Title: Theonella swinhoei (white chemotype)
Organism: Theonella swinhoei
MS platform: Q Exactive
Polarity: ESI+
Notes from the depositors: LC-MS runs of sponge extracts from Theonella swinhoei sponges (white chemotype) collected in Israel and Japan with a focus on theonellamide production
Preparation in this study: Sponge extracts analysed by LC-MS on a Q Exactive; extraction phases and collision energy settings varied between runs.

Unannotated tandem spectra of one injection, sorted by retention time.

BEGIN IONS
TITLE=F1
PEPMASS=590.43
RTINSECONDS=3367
169.0259 7
171.1376 4
175.1329 100
176.1361 9
177.1120 4
227.2004 10
233.1744 36
234.1772 6
247.2045 3
251.1847 7
276.2680 4
278.2837 8
285.0096 7
290.2838 24
291.2307 3
301.1399 4
308.2938 3
309.2260 4
309.2789 7
313.2738 3
355.0680 4
358.1955 6
367.2684 7
413.2666 21
414.2679 7
422.1393 3
478.3275 4
574.5555 4
END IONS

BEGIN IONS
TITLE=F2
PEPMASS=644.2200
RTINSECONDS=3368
133.0860 13
135.1168 6
149.0233 20
157.1223 42
159.1374 7
173.1323 36
175.1329 100
176.1364 10
227.2004 13
228.2034 6
233.1745 40
234.1781 6
255.2320 25
256.2344 6
261.2570 7
277.2160 21
283.2624 6
291.2159 10
295.2251 6
399.2533 6
457.2850 6
513.3486 39
514.3527 19
515.3622 8
569.4122 16
570.4139 7
621.4176 6
642.5970 9
END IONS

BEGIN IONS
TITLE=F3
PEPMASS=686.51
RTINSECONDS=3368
149.0449 18
167.0554 13
221.0840 8
225.0428 28
226.0435 7
227.0213 5
239.0948 27
240.0957 8
241.0917 5
285.0093 30
286.0094 9
287.0067 7
299.0615 18
300.0616 7
301.0585 5
324.9861 5
341.0172 11
342.0160 5
355.0697 20
356.0703 11
357.0680 7
359.0280 100
360.0284 46
361.0259 38
362.0268 8
418.9954 7
446.3837 5
460.3993 5
END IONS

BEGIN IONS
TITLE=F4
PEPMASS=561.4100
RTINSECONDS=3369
157.1223 38
158.1258 6
171.0991 21
173.0783 17
173.1171 4
175.0750 7
175.1329 100
176.1361 10
233.1746 43
251.1857 7
264.2678 8
278.2840 16
290.2836 27
291.2159 9
291.2852 7
299.2570 18
300.2620 21
301.1411 14
309.2285 7
313.2731 4
314.2759 7
367.2667 7
413.2660 84
425.3118 7
447.2905 7
505.3313 6
524.4756 28
525.4775 10
END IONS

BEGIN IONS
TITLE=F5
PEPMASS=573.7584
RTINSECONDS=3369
123.1171 4
133.0859 15
137.1070 3
149.0232 18
157.1223 46
159.1379 10
173.1176 3
175.1328 100
176.1361 11
182.1901 4
185.0785 4
227.2001 16
228.2032 10
233.1743 42
234.1779 7
251.1848 3
291.2161 6
299.2567 15
309.2780 7
313.2737 14
314.2761 3
367.2695 3
413.2650 18
426.7960 3
505.3360 3
536.4700 3
537.4877 3
563.3783 3
END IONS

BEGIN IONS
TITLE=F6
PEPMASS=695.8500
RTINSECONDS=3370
149.0233 18
157.1222 14
171.1377 6
175.1328 35
184.0735 8
227.2001 10
233.1745 15
299.0619 8
307.2636 6
363.1715 6
413.2664 9
446.3837 29
453.2207 6
455.1994 8
458.3836 100
459.3872 29
460.4015 14
472.3994 5
495.2648 9
496.2686 7
509.2817 14
510.2846 6
511.2600 16
512.2658 5
552.5062 16
553.5115 5
565.3425 6
567.3261 6
END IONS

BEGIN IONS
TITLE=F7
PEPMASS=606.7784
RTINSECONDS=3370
133.0858 18
135.1171 4
149.0232 15
157.1224 42
159.1379 10
169.0261 9
171.1385 9
175.1330 100
176.1361 11
219.1749 4
225.0423 5
227.2005 12
233.1745 34
251.1847 4
265.9609 3
283.2628 7
291.2155 4
294.2787 7
309.2267 4
309.2781 11
335.1515 7
367.2685 4
439.1467 9
439.2029 16
495.2153 5
495.2704 21
496.2695 8
604.5268 11
END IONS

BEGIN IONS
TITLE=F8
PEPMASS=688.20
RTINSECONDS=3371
149.0240 7
149.0449 22
167.0555 15
175.1330 7
221.0843 9
225.0426 28
226.0431 13
227.0401 14
239.0949 27
240.0956 12
241.0920 15
285.0091 25
286.0096 13
287.0068 19
299.0613 18
300.0618 10
301.0589 13
343.0185 10
355.0694 15
356.0705 11
357.0681 18
359.0281 71
360.0286 62
361.0261 100
362.0262 30
363.0240 13
420.9930 10
686.4393 10
END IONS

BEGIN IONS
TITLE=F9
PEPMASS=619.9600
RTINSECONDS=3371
133.0861 13
135.1170 7
137.1065 3
147.1169 6
149.0234 13
149.1324 6
157.1224 52
158.1256 6
159.1378 9
161.1326 3
163.1481 4
165.0911 3
173.1174 3
173.1319 3
175.1329 100
176.1371 14
219.1743 6
227.2002 16
233.1746 38
234.1771 6
239.1067 4
251.1851 3
291.2166 8
309.2267 7
367.2673 3
425.3116 3
491.2731 7
563.3729 6
END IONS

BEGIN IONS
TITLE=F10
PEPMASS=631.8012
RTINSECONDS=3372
133.0860 9
135.1169 3
149.0235 27
157.1223 44
158.1255 4
159.1380 7
173.1174 5
175.1329 100
176.1362 8
227.2005 29
228.2042 20
233.1746 36
234.1784 5
244.2626 3
247.2053 2
251.1850 5
264.2682 4
285.2421 8
291.2169 6
299.0613 4
309.2266 5
313.2733 6
367.2687 6
413.2657 8
447.2925 6
505.3336 7
563.3772 6
621.4163 7
END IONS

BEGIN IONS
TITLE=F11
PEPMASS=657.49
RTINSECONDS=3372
149.0232 6
157.1225 31
159.1378 6
173.1177 3
173.1318 2
175.1330 65
176.1361 6
215.1644 2
225.0423 2
227.2005 100
228.2039 18
233.1746 26
234.1780 2
251.1852 5
255.2318 2
291.2161 7
309.2267 4
309.2784 9
367.2684 4
389.2492 5
447.2924 6
505.3339 7
563.3770 6
621.4178 6
END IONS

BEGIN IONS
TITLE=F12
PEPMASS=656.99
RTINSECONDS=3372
149.0233 8
157.1224 35
158.1253 4
159.1382 9
173.1172 5
175.1329 84
176.1366 9
215.1636 3
227.2004 100
228.2040 13
233.1745 34
234.1777 4
251.1853 6
291.2159 7
307.2620 5
309.2260 5
309.2783 10
367.2677 5
447.2920 5
505.3351 4
527.3597 2
563.3789 3
621.4177 2
END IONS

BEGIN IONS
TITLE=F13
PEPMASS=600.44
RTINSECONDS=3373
167.0338 3
171.1372 2
173.1175 7
175.1329 100
176.1362 9
184.0736 3
223.0631 8
225.0425 8
227.2003 9
228.2035 3
233.1745 52
234.1776 6
251.1854 7
255.2316 24
256.2348 6
291.2164 11
299.0611 3
309.2265 8
311.2924 9
349.2579 3
367.2662 9
389.2495 5
413.2641 7
425.3112 5
433.2521 2
447.2931 11
505.3333 8
563.3743 8
END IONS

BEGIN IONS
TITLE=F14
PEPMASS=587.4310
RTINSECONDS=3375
123.1173 4
133.0860 17
147.1170 4
149.0234 14
157.1222 37
159.1383 10
173.0721 3
174.0720 4
175.1330 90
176.1364 4
199.1686 10
227.2005 100
228.2041 81
229.2066 9
233.1744 30
239.1062 9
278.2834 11
279.2869 19
280.2904 11
291.2152 3
313.2726 10
314.2779 3
362.1427 9
367.2699 4
413.2661 19
427.2858 10
527.3923 3
563.3757 3
END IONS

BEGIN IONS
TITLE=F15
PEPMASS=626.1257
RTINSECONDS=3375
133.0861 2
149.0233 20
157.1223 17
159.1377 4
175.1331 40
227.2005 100
233.1747 14
251.1854 2
255.2312 3
277.2160 5
283.2627 4
291.2169 2
294.2795 8
401.2226 2
457.2854 18
458.2910 5
513.3497 77
514.3522 29
515.3587 10
569.4094 12
570.4150 3
END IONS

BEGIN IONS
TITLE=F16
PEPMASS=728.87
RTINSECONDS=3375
175.1330 5
184.0731 3
236.1491 27
237.1529 5
270.2787 14
280.2996 15
298.3102 27
316.3227 5
359.0268 2
456.3677 13
457.3709 5
470.3834 14
471.3883 6
474.3788 29
475.3821 15
476.3858 3
488.3940 30
489.3969 14
490.4050 3
532.5438 6
550.5556 100
551.5562 2
589.5194 6
726.6229 38
END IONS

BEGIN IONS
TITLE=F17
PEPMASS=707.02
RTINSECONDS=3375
149.0235 8
149.1330 3
151.1483 4
157.1222 19
168.0781 20
175.1329 41
176.1359 3
184.0734 100
185.0771 6
199.1695 3
227.2006 27
233.1748 16
282.2789 7
294.2794 3
297.2572 3
307.2620 3
313.2740 10
495.2640 13
496.2678 3
521.3186 6
551.3301 7
563.5026 34
564.5068 32
565.5180 94
566.5228 36
567.5274 7
577.3798 8
633.4421 4
END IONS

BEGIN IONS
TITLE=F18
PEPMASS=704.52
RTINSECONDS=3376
149.0235 6
149.1324 6
151.1483 7
157.1226 11
165.1638 3
168.0785 40
175.1330 23
184.0734 55
221.2258 4
227.2006 7
233.1748 10
233.2261 5
239.2366 8
251.2364 4
282.2788 10
294.2784 6
297.2568 9
312.3254 4
313.2734 10
325.2731 4
357.2634 4
495.2670 6
551.3264 3
561.4864 5
563.5033 100
564.5068 45
565.5185 100
577.3775 4
END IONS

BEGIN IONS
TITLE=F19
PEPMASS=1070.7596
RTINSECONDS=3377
91.0581 2
149.0233 4
285.0094 3
299.0612 2
359.0284 2
383.1401 6
439.2027 34
440.2063 8
495.2654 100
496.2686 32
497.2715 4
551.3282 26
552.3317 10
607.3907 3
END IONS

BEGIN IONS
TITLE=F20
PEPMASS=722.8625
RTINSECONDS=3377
157.1224 8
162.1123 3
175.1330 18
184.0734 97
185.0770 10
227.2003 6
233.1743 8
236.1491 34
297.2574 9
363.2885 4
439.2035 22
440.2053 5
456.3679 22
457.3698 4
468.3681 20
469.3719 4
472.3635 4
474.3788 62
475.3824 9
486.3788 49
487.3828 9
495.2657 100
496.2690 33
497.2723 3
551.3284 43
552.3319 17
607.3899 8
608.3928 3
END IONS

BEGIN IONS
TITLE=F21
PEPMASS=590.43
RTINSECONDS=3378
171.1377 4
173.1175 4
175.1330 100
176.1362 9
223.0636 25
225.0426 54
226.0431 4
227.0212 10
227.2005 11
233.1746 40
247.2051 7
255.2317 9
278.2831 8
285.0096 11
290.2846 8
299.0611 17
309.2257 7
309.2800 8
310.3094 7
355.0700 11
367.2690 5
368.0149 4
413.2657 17
442.0355 14
500.0257 9
501.0201 4
516.0537 10
574.0440 7
END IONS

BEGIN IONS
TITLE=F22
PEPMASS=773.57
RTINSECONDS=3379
175.1328 2
184.0733 100
185.0767 5
255.2316 10
309.2785 10
END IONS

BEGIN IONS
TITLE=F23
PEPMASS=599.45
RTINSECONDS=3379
133.0859 9
149.0233 21
157.1223 43
159.1382 9
173.1169 4
175.1329 100
176.1364 9
184.0734 4
215.1638 3
223.0630 7
225.0425 13
227.2004 29
228.2033 5
233.1747 33
234.1774 6
251.1850 6
255.2315 26
256.2350 6
291.2162 7
299.0600 8
309.2258 5
309.2788 13
310.2818 4
311.2924 6
389.2509 5
447.2912 8
505.3343 6
563.3743 6
END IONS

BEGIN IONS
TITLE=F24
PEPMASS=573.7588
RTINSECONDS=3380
123.1172 6
133.0859 13
149.0232 17
157.1223 44
158.1257 5
159.1380 9
175.1329 100
176.1360 10
182.1900 7
227.2005 14
228.2042 8
233.1745 34
234.1780 6
255.2312 6
278.2834 6
290.2839 5
291.2157 7
299.2578 50
300.2610 16
309.2261 5
313.2735 44
314.2759 12
413.2668 12
426.7972 5
447.2905 6
537.4870 17
538.4940 11
563.3764 5
END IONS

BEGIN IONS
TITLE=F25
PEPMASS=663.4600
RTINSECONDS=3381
383.1398 8
384.1424 2
439.2029 37
440.2058 11
495.2654 100
496.2687 37
497.2719 6
551.3283 18
552.3317 7
END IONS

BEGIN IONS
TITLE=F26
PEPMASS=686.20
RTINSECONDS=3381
149.0236 8
149.0449 16
167.0554 12
175.1329 8
221.0843 8
225.0429 26
226.0435 6
239.0949 27
240.0957 7
285.0095 27
286.0100 8
287.0070 5
299.0616 21
300.0624 6
341.0168 9
355.0695 22
356.0706 9
357.0685 6
359.0283 100
360.0286 43
361.0260 29
362.0262 7
418.9950 7
446.3839 19
447.3890 7
460.4000 33
461.4041 12
684.6136 21
END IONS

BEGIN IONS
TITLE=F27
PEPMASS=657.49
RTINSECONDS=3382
149.0232 6
157.1222 33
158.1257 4
159.1382 7
173.1171 4
175.1329 81
176.1364 9
215.1638 2
225.0429 5
227.2003 100
228.2037 19
233.1744 30
234.1775 4
251.1852 4
291.2155 9
299.0617 5
307.2620 4
309.2255 6
309.2770 5
341.3047 4
363.1714 2
367.2680 6
389.2503 5
447.2907 6
505.3330 6
563.3760 4
605.5525 2
621.4230 5
END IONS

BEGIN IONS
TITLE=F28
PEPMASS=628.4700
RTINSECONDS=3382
133.0860 2
149.0234 13
157.1221 9
159.1382 2
175.1329 22
176.1365 2
227.2004 100
228.2038 15
233.1740 8
283.2630 2
294.2788 4
355.0705 3
458.2906 3
499.3315 4
501.3474 4
513.3493 3
514.3535 10
515.3584 3
563.3771 2
END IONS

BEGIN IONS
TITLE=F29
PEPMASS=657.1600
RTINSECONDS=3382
149.0234 10
157.1224 41
158.1255 4
159.1382 8
173.1172 5
173.1311 3
175.1329 96
176.1364 10
184.0733 2
223.0633 2
225.0432 6
227.2005 100
228.2039 16
233.1746 40
234.1775 6
251.1856 6
291.2158 10
299.0615 5
307.2630 3
309.2254 6
309.2784 5
339.2888 3
341.3037 4
367.2684 5
447.2921 5
563.3731 4
605.5508 4
621.4203 4
END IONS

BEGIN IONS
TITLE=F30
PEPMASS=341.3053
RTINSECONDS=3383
55.0551 20
57.0343 12
57.0707 100
58.0741 8
59.0500 9
67.0551 16
69.0707 50
70.0739 7
71.0863 88
81.0706 33
83.0861 46
84.0895 7
85.1018 44
87.0447 10
89.0603 16
93.0704 9
95.0861 47
97.0653 8
97.1017 41
98.9848 12
99.0081 7
103.0758 10
109.1015 21
111.1172 16
121.1018 11
123.1171 11
135.1168 9
341.3051 8
END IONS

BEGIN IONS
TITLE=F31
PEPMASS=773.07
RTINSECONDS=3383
175.1328 2
184.0734 100
185.0768 4
255.2317 22
309.2785 20
END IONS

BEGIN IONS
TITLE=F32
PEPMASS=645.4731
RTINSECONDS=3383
135.1169 17
149.0234 19
149.1321 5
157.1223 40
159.1376 10
173.1185 5
173.1321 33
175.1330 100
176.1367 5
177.1637 12
184.0730 4
227.2005 26
233.1745 33
251.1849 4
255.2314 11
259.2419 35
269.2261 4
271.2050 5
277.2154 7
309.2275 5
361.2733 24
362.1395 4
389.2708 28
451.3815 4
479.2344 4
514.3503 29
515.3600 6
535.2419 12
END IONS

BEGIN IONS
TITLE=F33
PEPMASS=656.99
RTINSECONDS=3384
137.1071 3
149.0232 10
157.1223 38
158.1259 4
159.1379 8
173.1174 5
175.1329 91
176.1363 8
215.1641 3
225.0427 6
227.2005 100
228.2039 16
233.1746 37
234.1784 6
251.1849 5
291.2164 7
299.0604 5
307.2626 4
309.2264 6
309.2782 5
341.3042 3
367.2676 6
389.2509 3
447.2920 5
505.3336 6
527.3668 3
563.3781 6
621.4188 5
END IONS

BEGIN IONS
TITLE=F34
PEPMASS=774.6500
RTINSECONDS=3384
184.0733 100
185.0768 6
255.2316 33
256.2350 6
309.2784 30
310.2817 7
END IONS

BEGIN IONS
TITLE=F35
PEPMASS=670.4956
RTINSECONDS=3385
149.0234 38
149.0440 10
157.1223 16
167.0553 13
175.1328 41
225.0427 16
226.0431 7
227.2003 100
233.1745 19
239.0947 10
240.0961 5
283.2626 5
285.0089 17
286.0093 9
287.0065 8
299.0613 14
300.0619 6
301.0589 6
343.9947 4
355.0689 9
356.0697 6
357.0687 4
359.0279 38
360.0286 32
361.0260 40
362.0260 12
363.0236 5
446.3840 7
END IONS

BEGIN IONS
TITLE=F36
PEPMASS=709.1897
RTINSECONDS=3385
149.0232 12
157.1223 39
159.1380 9
173.1180 7
175.1329 100
176.1362 10
184.0734 53
185.0771 9
227.2005 49
228.2040 10
233.1744 44
234.1778 8
236.1490 6
251.1846 6
291.2151 8
299.0617 6
307.2626 9
446.3840 45
447.3891 10
458.3847 9
460.3613 7
472.4078 10
486.3799 7
495.2670 8
565.5187 9
566.5221 43
567.5250 11
606.5820 9
END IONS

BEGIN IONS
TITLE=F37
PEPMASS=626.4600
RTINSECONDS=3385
133.0861 4
149.0236 21
157.1223 13
159.1378 3
175.1330 28
184.0735 2
227.2005 100
233.1747 9
255.2319 4
280.2616 2
283.2618 5
285.0083 2
294.2798 8
355.0697 2
457.2887 12
458.2892 4
499.3318 5
513.3491 55
514.3531 21
515.3589 10
569.4116 8
570.4150 6
END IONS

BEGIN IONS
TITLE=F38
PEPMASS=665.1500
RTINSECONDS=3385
173.1325 4
175.1333 2
259.2421 3
327.0766 3
359.0283 6
361.2737 4
383.1398 10
384.1422 2
439.2028 40
440.2063 14
441.2077 2
495.2655 100
496.2689 43
497.2722 8
551.3285 14
552.3316 8
553.3350 2
END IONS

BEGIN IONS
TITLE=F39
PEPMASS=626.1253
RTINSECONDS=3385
133.0863 4
149.0233 33
157.1222 16
159.1382 2
167.0339 4
175.1327 36
227.2003 100
233.1749 11
283.2627 5
294.2785 6
457.2849 11
458.2892 5
499.3295 5
513.3483 53
514.3517 22
515.3575 7
569.4093 7
570.4105 2
END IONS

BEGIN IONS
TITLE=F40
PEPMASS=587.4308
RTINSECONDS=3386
133.0858 10
149.0233 12
157.1223 40
159.1376 4
174.0717 5
175.1328 79
176.1364 6
199.1692 12
223.0629 11
225.0419 13
226.0428 4
227.1793 5
227.2004 100
228.2038 62
229.2063 4
233.1747 26
234.1776 5
255.2318 52
256.2349 6
279.2878 6
283.2632 12
313.2736 6
323.2584 4
413.2677 15
447.2950 4
505.3326 4
527.3929 4
563.3728 11
END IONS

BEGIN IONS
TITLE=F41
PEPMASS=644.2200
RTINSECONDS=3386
133.0860 11
135.1170 5
149.0232 17
157.1223 44
159.1379 11
173.1323 40
174.1355 4
175.1328 100
176.1359 6
185.1322 5
227.1998 12
233.1742 31
251.1851 4
255.2318 22
256.2354 4
261.2571 5
277.2160 11
283.2622 14
291.2153 5
295.2253 12
299.0611 5
447.2903 4
457.2859 12
513.3492 83
514.3528 36
515.3616 12
569.4095 23
570.4126 5
END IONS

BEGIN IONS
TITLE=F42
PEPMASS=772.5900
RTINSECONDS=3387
175.1327 4
184.0733 100
185.0768 3
255.2315 35
309.2783 31
413.2654 2
END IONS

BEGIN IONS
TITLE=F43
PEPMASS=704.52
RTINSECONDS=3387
149.0235 8
149.1323 4
151.1484 3
157.1224 14
165.1641 3
168.0783 41
175.1330 36
184.0733 84
195.1738 3
227.2007 10
233.1745 10
239.2372 7
282.2780 6
285.0094 3
290.2837 3
292.2998 3
294.2793 6
297.2567 6
299.0609 6
312.3260 3
313.2750 5
325.2734 3
355.0700 7
359.0277 3
495.2634 5
563.5031 100
564.5068 44
565.5172 78
END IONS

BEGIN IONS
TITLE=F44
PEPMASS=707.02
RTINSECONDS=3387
149.0233 6
149.1320 2
151.1481 3
157.1223 16
159.1378 3
163.1481 2
168.0784 16
175.1328 35
184.0732 100
185.0770 7
199.1687 2
227.2003 21
233.1741 15
255.2313 2
282.2787 5
291.2165 2
307.2634 3
313.2733 7
495.2647 5
496.2722 2
563.5018 18
564.5075 24
565.5179 62
566.5223 27
567.5236 7
END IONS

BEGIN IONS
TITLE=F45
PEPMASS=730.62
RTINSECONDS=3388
157.1222 4
168.0783 9
175.1329 12
184.0733 44
227.2002 2
233.1747 4
255.2316 19
256.2351 3
270.2788 21
271.2830 4
280.2995 20
281.3031 4
283.2628 19
284.2665 3
298.3101 37
299.3136 8
313.2732 3
316.3206 7
489.3958 2
532.5448 7
533.5492 3
550.5557 100
551.5590 46
552.5630 8
589.5187 4
728.6263 5
END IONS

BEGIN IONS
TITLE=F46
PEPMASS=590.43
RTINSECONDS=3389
175.1330 100
176.1366 12
177.1125 6
195.1227 6
223.0636 36
225.0426 69
226.0436 10
227.0208 13
227.2004 38
233.1741 39
255.2318 58
256.2344 16
276.2677 23
278.2826 23
283.2628 33
285.0099 6
290.2837 63
299.0628 23
308.2940 10
309.2275 7
321.1688 6
355.0696 13
413.2658 12
427.2861 10
442.0340 10
500.0203 13
516.0504 6
575.0402 6
END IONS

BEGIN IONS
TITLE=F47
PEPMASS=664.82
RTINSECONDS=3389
173.1324 7
175.1329 2
259.2419 6
327.0766 3
359.0278 5
361.2733 7
363.2893 3
383.1396 10
384.1433 3
439.2029 42
440.2061 14
441.2088 3
495.2655 100
496.2689 45
497.2719 10
551.3281 20
552.3322 9
553.3362 2
607.3929 2
END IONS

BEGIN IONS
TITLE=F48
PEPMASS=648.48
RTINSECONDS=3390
184.0735 4
189.1642 5
203.0928 4
215.1643 4
227.2004 26
233.1744 80
233.1961 4
234.1786 11
251.1848 5
255.2329 5
259.2419 100
260.2455 22
264.2677 5
269.2258 17
278.2844 10
283.2632 5
291.2174 17
299.0614 4
307.2629 12
309.2274 19
361.2733 46
362.2778 14
367.2700 12
389.2683 78
390.2732 24
535.2467 13
536.2528 4
646.4917 31
END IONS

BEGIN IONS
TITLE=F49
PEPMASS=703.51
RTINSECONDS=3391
149.0233 13
149.1325 5
151.1479 5
157.1224 12
168.0784 42
175.1329 35
184.0731 4
225.0424 4
227.2003 18
233.1745 14
233.2263 5
285.0091 8
290.2837 7
294.2792 4
297.2572 7
299.0612 9
312.3257 11
313.2730 5
355.0701 8
359.0288 6
360.0283 4
461.4025 9
462.4062 13
463.4104 7
563.5031 100
564.5065 40
700.6382 6
701.6378 14
END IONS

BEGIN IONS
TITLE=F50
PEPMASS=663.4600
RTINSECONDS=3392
173.1325 8
175.1332 2
259.2417 6
261.2576 3
357.2423 2
361.2736 7
363.2887 3
383.1408 7
439.2029 36
440.2062 11
495.2657 100
496.2690 36
497.2723 7
551.3285 31
552.3317 13
553.3356 2
607.3913 6
608.3926 3
END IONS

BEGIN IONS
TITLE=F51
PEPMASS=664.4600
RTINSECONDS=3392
173.1326 10
175.1329 3
177.1636 3
259.2418 10
261.2574 2
327.0769 2
357.2426 2
361.2733 12
362.2777 2
363.2900 4
383.1407 9
439.2031 40
440.2065 14
441.2081 2
495.2657 100
496.2690 39
497.2722 8
551.3288 28
552.3320 15
553.3351 3
607.3917 6
608.3954 4
END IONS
